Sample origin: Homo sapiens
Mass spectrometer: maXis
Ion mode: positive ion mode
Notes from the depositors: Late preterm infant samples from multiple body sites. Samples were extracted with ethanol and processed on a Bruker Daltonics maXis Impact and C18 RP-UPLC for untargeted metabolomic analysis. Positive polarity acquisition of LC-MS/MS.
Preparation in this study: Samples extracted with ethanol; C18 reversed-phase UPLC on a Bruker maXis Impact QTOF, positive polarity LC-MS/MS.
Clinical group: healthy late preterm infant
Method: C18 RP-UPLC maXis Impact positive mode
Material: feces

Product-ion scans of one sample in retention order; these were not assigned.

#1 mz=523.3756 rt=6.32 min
99.079	20
105.031	13
115.074	37
149.058	16
157.082	33
157.120	100
163.072	21
184.071	62
261.106	54
305.094	51
403.165	27
409.116	34
520.329	15
521.308	21

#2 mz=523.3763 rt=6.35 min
99.079	32
115.073	36
117.090	16
149.058	18
157.082	37
157.120	100
163.073	15
184.071	27
261.106	37
305.096	42
403.166	16
409.118	35
521.210	33
521.299	17

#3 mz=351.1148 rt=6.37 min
91.053	3
95.085	7
105.034	3
107.084	5
109.064	3
121.100	4
135.114	3
137.094	4
149.132	3
151.106	6
329.199	3
349.189	6
349.230	5
351.114	100

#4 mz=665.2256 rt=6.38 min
337.099	67
338.103	15
351.115	100
352.118	22

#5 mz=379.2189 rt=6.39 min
175.013	100
176.016	6
193.023	23
249.084	10
267.152	4
377.226	5

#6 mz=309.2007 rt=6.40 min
123.042	11
179.104	5
193.119	100
194.123	11

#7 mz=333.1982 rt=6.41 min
105.032	28
149.057	100
150.061	12
331.183	6
333.198	8

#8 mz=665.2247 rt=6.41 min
337.099	80
338.101	16
351.115	100
352.119	23
353.123	4
663.419	24

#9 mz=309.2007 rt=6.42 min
123.043	14
165.088	6
179.104	8
193.119	100
194.122	11

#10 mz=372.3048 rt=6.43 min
81.071	6
85.028	100
105.033	18
105.070	4
133.101	8
144.099	11
149.057	42
151.109	6
163.073	8
211.202	9
255.228	7
313.234	22
370.256	6
372.304	66

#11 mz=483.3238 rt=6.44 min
149.056	13
189.109	12
333.237	11
401.299	69
402.306	18
411.288	21
419.307	67
420.314	27
429.293	100
430.299	26
447.303	94
448.307	26
465.312	45
466.318	18

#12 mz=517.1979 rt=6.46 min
105.033	11
149.057	100
150.061	10
193.082	6
